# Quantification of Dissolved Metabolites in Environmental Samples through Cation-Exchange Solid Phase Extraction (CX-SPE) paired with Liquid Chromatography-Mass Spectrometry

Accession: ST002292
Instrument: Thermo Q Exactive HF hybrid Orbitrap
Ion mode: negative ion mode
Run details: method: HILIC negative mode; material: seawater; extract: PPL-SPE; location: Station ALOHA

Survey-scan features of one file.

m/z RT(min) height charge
229.085 10.00 4.9e4 -
158.035 10.00 4.7e4 -
227.105 10.00 4.4e4 -
218.105 10.00 4.3e4 -
162.030 10.00 4.2e4 -
172.051 10.00 4.0e4 -
147.056 10.02 4.6e4 -
123.067 10.02 3.9e4 -
94.996 10.04 5.7e4 -
355.101 10.04 4.4e4 -
127.025 10.05 7.7e4 -
61.027 10.05 6.4e4 -
108.995 10.05 3.9e4 -
122.035 10.07 2.4e5 -
79.029 10.07 6.5e4 -
343.104 10.07 3.9e4 -
157.086 10.07 3.7e4 -
207.030 10.08 5.2e4 -
126.030 10.08 4.8e4 -
210.004 10.08 3.8e4 -
301.998 10.08 3.7e4 -
92.927 10.10 3.9e4 -
227.402 10.12 4.6e4 -
301.094 10.15 1.3e5 -
167.053 10.15 9.2e4 -
339.121 10.15 7.4e4 -
229.003 10.15 5.2e4 -
287.078 10.15 4.6e4 -
166.014 10.15 4.4e4 -
61.010 10.15 4.2e4 -
78.973 10.16 5.3e4 -
159.030 10.16 4.8e4 -
135.019 10.16 4.6e4 -
95.975 10.18 1.3e5 -
138.019 10.18 1.1e5 -
235.954 10.18 1.1e5 -
125.899 10.18 7.2e4 -
381.204 10.18 6.0e4 -
196.064 10.18 5.7e4 -
143.071 10.18 5.3e4 -
235.122 10.18 5.2e4 -
269.104 10.18 4.3e4 -
537.214 10.18 4.2e4 -
158.016 10.18 3.8e4 -
211.912 10.18 3.7e4 -
234.933 10.18 3.7e4 -
473.283 10.19 4.0e4 -
560.877 10.21 4.5e4 -
212.130 10.21 4.5e4 -
269.067 10.21 3.7e4 -
61.027 10.23 6.2e4 -
122.035 10.27 2.4e5 -
153.030 10.27 3.8e4 -
115.014 10.29 4.0e4 -
167.053 10.31 7.8e4 -
141.030 10.31 4.0e4 -
61.027 10.32 5.5e4 -
215.056 10.34 1.5e5 -
93.045 10.34 4.5e4 -
177.041 10.34 4.3e4 -
114.935 10.37 1.5e5 -
212.018 10.37 5.6e4 -
213.040 10.39 5.1e4 -
61.004 10.39 4.8e4 -
156.951 10.39 4.2e4 -
185.046 10.40 7.2e4 -
94.997 10.40 5.6e4 -
78.966 10.42 2.7e5 -
89.013 10.43 1.5e5 -
196.064 10.43 9.0e4 -
229.085 10.43 5.6e4 -
78.973 10.43 5.3e4 -
227.401 10.43 5.1e4 -
269.116 10.43 5.1e4 -
226.073 10.43 4.8e4 -
187.073 10.43 4.2e4 -
141.066 10.43 4.0e4 -
383.985 10.43 3.8e4 -
164.065 10.43 3.7e4 -
94.963 10.45 6.0e4 -
96.984 10.46 2.6e5 -
61.036 10.46 7.6e4 -
165.040 10.46 7.4e4 -
169.051 10.46 7.1e4 -
169.025 10.46 7.1e4 -
227.105 10.46 5.2e4 -
311.114 10.46 4.5e4 -
247.083 10.46 4.2e4 -
257.116 10.46 3.9e4 -
149.035 10.46 3.8e4 -
377.984 10.48 5.2e4 -
212.134 10.48 5.1e4 -
240.089 10.51 5.2e4 -
218.105 10.51 5.0e4 -
225.077 10.51 4.5e4 -
228.070 10.51 4.2e4 -
122.054 10.51 4.1e4 -
132.020 10.53 4.7e4 -
212.131 10.56 4.9e4 -
122.024 10.56 4.1e4 -
312.012 10.58 1.0e5 -
94.962 10.67 6.2e4 -
61.010 10.67 4.2e4 -
196.055 10.67 3.9e4 -
245.067 10.69 6.4e4 -
167.053 10.72 6.7e4 -
266.116 10.74 4.1e4 -
251.105 10.76 4.7e4 -
341.125 10.76 4.3e4 -
180.041 10.76 4.1e4 -
112.014 10.76 3.9e4 -
313.932 10.77 8.0e4 -
61.027 10.77 5.7e4 -
560.877 10.77 3.8e4 -
193.035 10.79 5.4e4 -
273.062 10.79 4.4e4 -
149.046 10.80 2.0e5 -
217.072 10.80 1.1e5 -
215.093 10.80 1.0e5 -
230.105 10.80 7.1e4 -
76.003 10.80 6.9e4 -
146.055 10.80 6.9e4 -
115.029 10.80 6.0e4 -
247.083 10.80 5.9e4 -
223.074 10.80 5.8e4 -
137.046 10.80 5.6e4 -
224.094 10.80 5.6e4 -
229.085 10.80 5.2e4 -
218.105 10.80 5.1e4 -
141.066 10.80 4.3e4 -
155.046 10.80 4.1e4 -
115.003 10.82 1.7e5 -
160.051 10.82 1.5e5 -
200.094 10.82 1.1e5 -
156.056 10.82 1.0e5 -
61.027 10.82 6.8e4 -
154.062 10.82 6.7e4 -
176.046 10.82 5.7e4 -
182.047 10.82 5.4e4 -
252.101 10.82 4.5e4 -
201.089 10.82 4.4e4 -
93.045 10.82 4.3e4 -
211.062 10.82 4.1e4 -
269.116 10.82 4.0e4 -
220.084 10.82 3.9e4 -
234.922 10.83 1.0e5 -
205.073 10.83 7.4e4 -
199.025 10.83 5.8e4 -
147.056 10.85 5.1e4 -
156.944 10.88 1.5e5 -
212.133 10.88 5.3e4 -
94.029 10.90 1.4e5 -
158.047 10.90 8.5e4 -
71.013 10.90 8.2e4 -
243.100 10.90 7.2e4 -
76.987 10.90 5.9e4 -
117.045 10.90 5.4e4 -
97.003 10.90 4.7e4 -
135.056 10.92 1.0e5 -
110.043 10.92 9.4e4 -
94.997 10.92 5.6e4 -
94.931 10.92 5.1e4 -
207.089 10.92 4.0e4 -
61.017 10.93 2.7e5 -
108.032 10.93 4.5e4 -
95.028 10.93 4.3e4 -
138.019 10.95 1.6e5 -
233.924 10.95 1.5e5 -
89.013 10.95 1.2e5 -
180.077 10.95 5.2e4 -
211.912 10.95 5.2e4 -
135.019 10.95 5.1e4 -
257.116 10.95 3.8e4 -
212.236 10.95 3.7e4 -
61.017 10.96 2.5e5 -
78.966 10.98 2.7e5 -
114.935 10.98 1.4e5 -
337.907 10.98 1.3e5 -
243.051 10.98 5.9e4 -
267.073 11.00 7.8e4 -
132.039 11.01 5.2e4 -
146.046 11.03 3.7e4 -
74.993 11.04 8.8e4 -
170.046 11.04 5.0e4 -
201.040 11.06 1.3e5 -
168.077 11.06 3.9e4 -
149.035 11.06 3.8e4 -
253.085 11.06 3.7e4 -
61.018 11.08 8.4e4 -
115.014 11.08 4.0e4 -
229.036 11.11 4.9e4 -
227.105 11.11 4.6e4 -
256.915 11.11 3.8e4 -
137.940 11.12 2.5e5 -
134.972 11.12 6.5e4 -
95.060 11.12 5.9e4 -
84.044 11.12 5.2e4 -
99.044 11.12 3.9e4 -
313.094 11.14 4.7e4 -
155.946 11.16 2.5e5 -
